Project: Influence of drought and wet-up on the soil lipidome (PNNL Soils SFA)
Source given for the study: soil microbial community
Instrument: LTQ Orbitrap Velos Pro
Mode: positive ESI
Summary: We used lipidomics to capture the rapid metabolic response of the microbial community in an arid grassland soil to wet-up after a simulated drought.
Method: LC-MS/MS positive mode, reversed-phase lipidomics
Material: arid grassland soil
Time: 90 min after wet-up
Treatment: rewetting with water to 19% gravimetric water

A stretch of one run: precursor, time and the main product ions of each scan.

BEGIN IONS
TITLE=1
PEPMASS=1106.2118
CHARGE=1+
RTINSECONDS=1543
552.698 51
553.682 100
554.642 50
END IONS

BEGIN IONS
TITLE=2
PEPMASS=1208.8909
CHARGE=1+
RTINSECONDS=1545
629.468 2
664.430 7
759.480 2
768.704 3
770.798 2
774.601 3
776.648 3
780.650 2
792.806 3
835.852 35
853.886 6
894.936 5
918.865 2
930.744 3
952.828 3
1052.974 3
1059.029 2
1145.005 3
1150.922 6
1155.108 3
1173.101 8
1177.170 6
1190.369 14
1191.069 100
1191.961 5
END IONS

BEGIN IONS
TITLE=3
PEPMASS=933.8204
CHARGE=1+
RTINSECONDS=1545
505.502 2
604.501 3
615.500 3
616.565 2
631.618 5
633.561 2
654.168 8
655.311 11
663.592 2
693.703 2
845.678 3
846.735 2
857.555 10
873.743 6
874.824 2
875.748 29
880.807 3
882.874 4
889.968 2
897.779 11
898.701 5
899.855 6
901.921 8
905.735 3
915.083 18
915.817 92
916.732 15
933.831 100
END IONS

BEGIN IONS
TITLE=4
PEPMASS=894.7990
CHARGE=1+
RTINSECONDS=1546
549.546 6
565.654 2
575.457 4
577.631 4
593.585 3
595.528 8
596.486 10
597.512 16
598.546 28
599.576 16
600.554 4
601.568 3
615.494 3
617.492 31
621.659 3
751.840 2
753.768 3
793.505 2
831.784 4
834.743 3
836.741 8
848.973 5
849.743 16
858.671 10
859.788 13
862.789 5
876.738 100
877.759 94
END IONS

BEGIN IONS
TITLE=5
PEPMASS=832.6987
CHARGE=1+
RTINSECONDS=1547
242.121 2
272.317 4
397.334 7
401.334 3
550.543 3
565.524 2
566.401 3
575.524 3
576.553 6
578.583 3
772.699 3
796.835 5
797.857 3
800.738 4
804.761 2
814.769 100
815.633 9
END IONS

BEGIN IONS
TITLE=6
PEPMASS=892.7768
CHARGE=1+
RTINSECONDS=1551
593.581 3
594.529 6
595.570 16
596.539 33
597.526 38
598.524 10
599.528 9
834.822 4
857.048 3
857.745 8
874.097 2
874.955 28
875.768 100
892.787 13
END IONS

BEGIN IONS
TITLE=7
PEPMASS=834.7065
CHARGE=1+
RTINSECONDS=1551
798.774 4
802.974 8
816.201 5
816.834 100
817.940 3
END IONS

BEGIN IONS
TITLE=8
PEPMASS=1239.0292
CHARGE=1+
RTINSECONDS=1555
379.244 14
397.391 7
411.173 24
577.413 9
595.287 6
608.847 5
609.570 18
613.435 5
693.672 3
694.664 7
792.599 5
793.715 14
806.754 5
807.591 9
810.668 8
811.675 4
954.818 3
973.230 4
1016.499 3
1023.677 11
1180.839 4
1184.695 3
1195.070 3
1203.021 13
1206.939 5
1221.003 100
1221.861 18
1222.797 3
END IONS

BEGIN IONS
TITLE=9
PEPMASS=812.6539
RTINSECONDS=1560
534.383 14
535.322 100
END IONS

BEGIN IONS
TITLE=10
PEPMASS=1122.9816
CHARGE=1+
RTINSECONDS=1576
546.478 3
624.450 2
638.504 3
678.959 4
682.642 3
684.456 2
726.746 3
812.887 3
840.710 3
842.131 3
844.700 4
866.702 3
870.685 3
916.992 2
1038.909 3
1054.950 4
1062.858 3
1065.088 3
1074.121 2
1075.405 7
1077.679 3
1078.901 3
1087.137 16
1087.990 8
1093.117 2
1094.999 5
1104.967 100
1105.997 9
END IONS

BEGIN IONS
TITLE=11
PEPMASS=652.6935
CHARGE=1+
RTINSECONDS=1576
295.322 16
298.347 7
323.382 23
324.364 29
325.359 5
328.395 7
356.429 6
396.453 47
410.471 42
424.473 46
438.490 30
634.780 100
635.796 10
END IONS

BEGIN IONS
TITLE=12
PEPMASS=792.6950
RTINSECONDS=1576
95.085 4
97.101 2
109.101 3
121.101 2
123.117 2
247.096 3
259.096 4
362.376 3
374.378 21
375.360 4
378.373 4
392.388 48
396.383 3
410.398 24
424.377 7
428.410 4
519.440 5
520.443 20
521.447 20
525.391 3
526.396 8
547.474 3
548.475 9
549.478 12
726.720 2
738.710 5
756.722 28
774.733 100
END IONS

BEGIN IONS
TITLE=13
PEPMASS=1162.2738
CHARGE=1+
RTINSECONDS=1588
580.638 50
581.641 100
582.644 49
END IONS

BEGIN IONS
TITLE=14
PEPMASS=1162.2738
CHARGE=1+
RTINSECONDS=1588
580.763 48
581.734 100
582.683 45
END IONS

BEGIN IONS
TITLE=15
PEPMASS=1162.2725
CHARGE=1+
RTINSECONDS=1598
580.638 47
581.641 100
582.644 50
END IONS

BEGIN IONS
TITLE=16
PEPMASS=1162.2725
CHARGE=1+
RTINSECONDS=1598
580.683 49
581.716 100
582.687 50
END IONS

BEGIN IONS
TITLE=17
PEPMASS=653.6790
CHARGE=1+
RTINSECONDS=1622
355.200 2
357.284 3
368.396 2
373.290 100
396.423 14
397.427 9
506.356 3
635.618 22
636.564 2
653.679 28
END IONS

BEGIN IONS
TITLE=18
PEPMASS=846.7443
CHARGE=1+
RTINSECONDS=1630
261.309 3
262.295 2
444.406 3
546.543 5
547.543 10
548.581 5
549.583 23
550.542 50
551.543 48
561.545 32
562.536 3
563.583 2
571.553 6
572.559 22
573.558 31
574.549 14
575.545 42
576.554 4
577.640 7
578.609 4
579.561 7
580.466 3
600.629 3
601.651 3
811.677 18
828.806 20
829.783 100
END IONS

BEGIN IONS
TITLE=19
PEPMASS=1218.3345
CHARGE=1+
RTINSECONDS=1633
591.661 2
608.669 52
609.671 100
610.675 51
END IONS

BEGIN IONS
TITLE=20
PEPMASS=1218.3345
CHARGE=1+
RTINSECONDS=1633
608.842 56
609.773 100
610.695 50
END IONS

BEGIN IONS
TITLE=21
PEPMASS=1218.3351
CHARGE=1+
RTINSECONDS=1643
296.330 2
608.669 49
609.672 100
610.675 48
END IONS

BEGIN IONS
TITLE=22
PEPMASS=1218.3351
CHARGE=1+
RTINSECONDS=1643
608.762 50
609.732 100
610.683 54
END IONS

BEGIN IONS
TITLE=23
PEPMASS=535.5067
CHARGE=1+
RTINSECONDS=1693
121.017 19
123.024 29
135.040 33
141.041 11
149.045 16
151.159 13
155.133 18
163.105 18
177.141 20
191.215 16
205.168 10
219.125 12
225.217 21
237.165 23
261.225 43
263.231 17
279.163 100
281.318 54
293.237 26
295.193 14
297.255 15
299.306 22
341.214 11
399.402 10
465.351 13
467.230 91
517.450 64
535.512 78
END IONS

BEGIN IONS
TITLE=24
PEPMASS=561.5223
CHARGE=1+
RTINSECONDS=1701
121.125 8
123.165 5
137.167 7
141.081 5
149.152 6
155.068 5
191.160 5
237.185 7
245.259 11
251.167 9
261.277 12
263.214 14
279.192 15
281.282 32
293.310 16
297.133 8
299.262 16
311.287 7
313.303 6
319.367 7
321.314 12
325.346 5
339.330 7
542.567 5
543.547 37
544.465 9
552.012 5
561.521 100
END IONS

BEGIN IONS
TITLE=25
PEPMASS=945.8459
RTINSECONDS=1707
399.402 2
472.374 2
603.664 2
645.627 2
646.560 2
661.625 2
663.791 2
664.790 2
667.725 2
673.589 2
674.633 6
679.686 5
689.598 3
844.237 2
846.496 2
855.898 4
858.879 2
861.671 2
877.602 2
887.755 6
901.685 2
909.301 3
910.201 6
917.926 3
927.019 6
927.885 43
928.858 15
945.837 100
END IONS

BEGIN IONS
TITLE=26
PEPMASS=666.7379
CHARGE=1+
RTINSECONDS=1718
648.032 100
648.957 9
END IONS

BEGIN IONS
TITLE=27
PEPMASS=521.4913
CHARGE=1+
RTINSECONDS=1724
111.128 8
121.055 12
123.046 17
135.054 21
137.126 18
141.181 5
149.099 21
151.092 19
163.034 25
165.176 8
177.145 18
179.132 5
191.174 12
205.192 10
209.115 9
211.217 5
219.149 5
221.114 6
225.180 6
237.239 9
261.159 49
265.173 10
267.181 14
279.209 100
283.162 24
293.189 10
295.283 11
503.495 26
END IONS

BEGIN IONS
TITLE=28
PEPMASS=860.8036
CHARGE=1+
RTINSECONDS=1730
537.661 3
549.692 5
556.834 2
559.535 5
560.689 3
561.588 41
563.608 52
564.670 4
575.665 11
577.609 6
587.611 4
589.651 10
590.659 4
591.788 3
593.769 3
594.567 6
601.641 10
602.606 3
603.678 8
604.561 7
617.743 3
802.718 6
824.876 6
825.891 5
828.957 3
833.121 5
842.877 100
843.870 91
END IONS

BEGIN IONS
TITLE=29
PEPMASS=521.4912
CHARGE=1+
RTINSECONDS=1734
109.146 9
111.126 6
121.105 16
123.129 12
127.091 7
135.096 22
137.139 8
149.112 12
151.112 10
163.193 9
165.169 6
177.156 7
191.156 6
219.206 6
225.197 40
237.187 13
239.243 8
261.226 57
265.194 17
267.207 12
269.293 5
275.196 6
279.285 100
283.305 16
293.230 25
295.286 20
503.386 20
504.236 6
END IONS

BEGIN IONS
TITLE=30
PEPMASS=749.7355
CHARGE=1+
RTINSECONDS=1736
95.085 78
97.101 100
109.100 73
122.939 31
123.116 48
184.074 41
194.024 26
230.737 30
265.960 39
362.778 34
492.550 69
493.550 46
516.292 31
520.590 37
521.481 91
702.233 26
730.813 76
731.659 46
END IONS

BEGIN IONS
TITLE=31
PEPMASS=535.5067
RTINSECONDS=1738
121.109 9
123.123 13
135.107 10
137.127 10
151.173 8
177.123 9
211.140 7
225.162 12
237.224 8
249.220 7
251.227 9
261.279 8
265.303 22
267.233 13
275.329 9
279.200 33
281.324 9
285.271 8
293.311 19
307.323 8
309.252 15
339.321 8
341.230 11
399.189 16
411.261 10
465.444 9
467.326 100
517.488 45
END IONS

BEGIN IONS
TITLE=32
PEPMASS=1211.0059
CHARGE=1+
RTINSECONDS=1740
426.277 5
489.482 5
618.964 6
692.901 5
747.727 7
782.769 7
794.891 5
856.818 5
895.471 6
933.045 6
944.785 7
946.968 7
951.383 6
956.857 5
981.799 8
1122.964 6
1136.284 9
1151.428 7
1153.235 7
1165.086 6
1168.318 8
1175.090 36
1179.018 5
1183.339 10
1192.504 16
1193.120 100
1194.346 13
1201.793 7
END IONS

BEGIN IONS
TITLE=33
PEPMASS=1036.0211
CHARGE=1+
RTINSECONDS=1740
417.500 2
473.571 2
475.577 10
489.537 11
491.505 2
493.553 10
507.578 9
511.516 19
525.591 17
529.537 5
543.612 7
563.710 2
567.558 8
581.509 10
585.582 10
599.604 11
603.650 4
617.578 9
944.067 14
960.030 2
962.054 45
980.097 4
1000.047 5
1018.095 100
1019.138 2
END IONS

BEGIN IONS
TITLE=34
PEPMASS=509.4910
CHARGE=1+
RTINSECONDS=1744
99.074 5
111.043 11
112.857 3
125.095 5
127.086 12
137.134 4
141.166 7
151.184 4
155.144 8
165.125 5
179.185 2
193.126 2
207.203 5
211.267 12
225.135 5
249.280 14
267.267 19
281.312 3
282.283 2
283.222 100
385.297 3
425.306 4
441.218 9
453.220 3
463.389 3
491.303 22
492.295 6
495.284 2
END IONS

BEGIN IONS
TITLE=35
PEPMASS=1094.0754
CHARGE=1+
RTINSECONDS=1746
612.452 4
659.855 3
677.513 3
697.703 3
699.700 3
709.596 4
713.727 5
810.843 3
815.789 5
825.930 4
827.730 5
838.007 9
839.742 6
851.744 3
900.664 4
946.724 5
1017.944 3
1025.393 4
1035.800 6
1046.224 4
1047.968 8
1052.965 6
1057.238 3
1058.034 10
1061.215 13
1076.053 100
1077.039 18
1077.849 4
END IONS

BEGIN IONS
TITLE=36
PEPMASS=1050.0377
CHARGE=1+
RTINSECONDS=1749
449.474 4
471.476 4
475.510 2
487.555 4
489.527 15
505.584 3
507.531 14
511.615 2
521.628 2
525.565 30
539.533 3
543.541 12
563.600 3
581.562 14
595.614 3
599.663 17
613.637 4
617.680 9
631.744 3
958.021 16
976.050 46
994.078 5
1014.081 6
1032.088 100
1033.025 5
END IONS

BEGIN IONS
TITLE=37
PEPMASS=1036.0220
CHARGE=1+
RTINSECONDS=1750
435.483 2
449.530 2
475.570 10
489.571 10
491.666 2
507.384 7
511.528 18
525.510 17
529.461 5
543.634 3
549.661 2
563.608 3
567.668 4
581.651 10
585.676 8
599.704 12
603.691 4
617.605 9
944.012 14
960.098 3
962.032 44
980.163 4
1000.130 4
1018.065 100
1018.936 10
END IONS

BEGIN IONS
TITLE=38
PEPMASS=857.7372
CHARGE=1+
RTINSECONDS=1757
97.101 4
109.101 2
111.116 4
151.075 13
165.091 100
175.075 28
177.091 15
179.106 41
189.091 9
191.106 6
203.106 4
205.122 8
217.122 4
219.138 8
231.138 2
245.153 3
325.143 4
367.190 3
415.355 3
441.372 47
443.387 16
591.440 11
END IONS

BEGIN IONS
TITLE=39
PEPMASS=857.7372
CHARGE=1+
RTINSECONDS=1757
179.111 3
189.082 2
245.090 3
415.354 4
417.378 3
429.310 4
441.388 100
443.377 18
577.538 3
579.358 3
591.455 83
593.496 10
839.839 13
840.792 2
END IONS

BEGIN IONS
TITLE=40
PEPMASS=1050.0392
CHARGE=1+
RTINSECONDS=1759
431.374 2
449.440 3
487.524 4
489.533 15
503.595 2
507.547 9
511.462 5
525.504 27
539.627 5
543.675 8
563.680 4
581.564 15
583.677 3
595.680 4
599.658 16
613.594 6
617.642 7
631.699 3
696.690 4
958.008 14
976.084 50
994.097 4
1014.111 5
1031.079 4
1032.059 100
1033.124 4
1050.049 48
END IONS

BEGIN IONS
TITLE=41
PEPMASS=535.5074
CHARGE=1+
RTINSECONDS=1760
121.090 12
123.132 10
135.090 13
137.116 9
149.159 11
163.140 8
205.226 7
225.165 24
237.233 7
239.220 26
247.199 8
249.260 9
251.187 25
261.243 31
265.190 23
275.274 19
279.209 75
293.197 40
296.264 10
297.222 11
309.266 13
341.202 8
343.190 9
411.365 16
467.274 100
517.426 39
518.167 7
535.510 62
END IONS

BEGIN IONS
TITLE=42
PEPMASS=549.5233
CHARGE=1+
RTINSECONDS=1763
121.130 10
123.126 10
125.061 7
135.105 18
137.078 12
149.157 12
163.177 9
177.162 9
191.122 10
237.216 8
239.261 8
261.224 31
265.270 9
279.245 74
285.151 8
293.320 18
311.314 16
321.348 10
323.322 8
341.189 20
357.313 8
413.339 11
425.329 12
481.319 100
530.516 6
531.446 57
532.493 8
549.525 68
END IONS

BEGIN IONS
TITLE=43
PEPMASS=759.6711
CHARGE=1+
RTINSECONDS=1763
665.664 31
683.678 42
701.648 100
702.467 3
741.730 4
END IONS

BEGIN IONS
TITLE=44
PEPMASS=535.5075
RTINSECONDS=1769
121.117 7
123.025 7
135.162 10
137.175 8
141.057 7
149.126 10
163.161 8
165.177 8
179.185 7
211.206 6
225.149 6
239.243 8
251.212 17
261.291 11
265.241 9
267.298 10
275.234 7
279.226 46
293.305 17
297.231 9
309.306 13
339.216 7
341.212 7
343.224 9
399.289 12
411.311 12
467.333 100
517.507 32
END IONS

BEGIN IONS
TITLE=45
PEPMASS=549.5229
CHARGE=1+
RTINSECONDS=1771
121.033 8
123.139 10
135.030 14
137.044 8
149.065 11
151.181 7
163.126 9
177.032 9
225.122 23
239.217 11
251.229 10
253.268 8
261.253 34
265.248 14
275.151 8
279.170 90
293.323 18
307.319 8
311.240 17
321.325 24
323.299 20
341.084 13
357.276 8
413.343 8
425.304 11
481.289 100
531.429 40
532.393 18
END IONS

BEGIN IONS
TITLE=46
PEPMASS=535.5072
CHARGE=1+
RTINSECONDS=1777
123.131 6
149.155 4
151.191 5
237.142 4
249.225 5
251.230 16
253.262 4
261.315 8
265.284 9
267.278 11
275.281 4
279.182 20
283.293 4
297.239 7
307.286 7
309.271 7
339.371 14
341.355 9
343.272 11
399.314 13
411.298 16
465.482 6
467.330 100
479.423 4
499.519 8
503.369 5
517.435 43
519.192 7
END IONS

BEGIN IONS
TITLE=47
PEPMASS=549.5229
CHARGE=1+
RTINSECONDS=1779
121.105 9
123.135 8
149.085 10
151.178 6
177.171 7
219.259 6
225.211 12
237.132 7
249.254 6
251.165 7
261.280 26
265.245 12
275.275 6
279.276 57
285.281 11
293.308 15
307.296 7
311.379 10
321.337 18
323.327 20
341.178 11
357.329 11
413.296 9
425.288 7
481.385 100
493.427 11
531.527 43
532.469 12
END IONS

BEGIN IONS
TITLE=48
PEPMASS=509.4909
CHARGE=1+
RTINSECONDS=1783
99.135 19
109.142 33
113.112 28
123.107 36
125.092 25
127.109 31
137.053 30
141.152 28
151.117 24
153.113 8
155.162 26
165.186 11
169.113 22
179.187 18
183.082 16
193.156 15
207.202 13
211.143 55
225.247 14
243.146 21
249.240 46
267.207 95
283.246 100
441.270 16
473.511 9
490.855 8
491.458 28
497.204 8
END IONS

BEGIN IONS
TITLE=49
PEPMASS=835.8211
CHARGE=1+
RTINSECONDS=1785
411.373 3
427.275 3
479.463 4
553.653 3
561.340 3
564.585 4
565.845 3
569.530 4
578.585 4
579.676 5
611.626 4
619.204 3
623.724 4
695.442 3
711.541 3
723.944 3
730.135 3
747.782 3
763.677 3
777.789 4
789.771 6
799.753 8
803.315 3
807.433 7
808.136 3
817.786 100
818.728 17
826.621 3
END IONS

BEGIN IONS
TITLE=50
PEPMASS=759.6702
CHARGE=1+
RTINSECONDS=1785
665.612 30
683.664 44
701.641 100
741.777 2
END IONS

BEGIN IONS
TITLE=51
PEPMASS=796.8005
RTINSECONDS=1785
276.175 5
290.206 24
304.231 21
500.553 2
514.540 5
523.596 3
526.442 2
528.485 15
540.606 5
542.555 100
554.573 6
556.518 17
665.745 4
751.720 5
778.678 9
779.626 4
END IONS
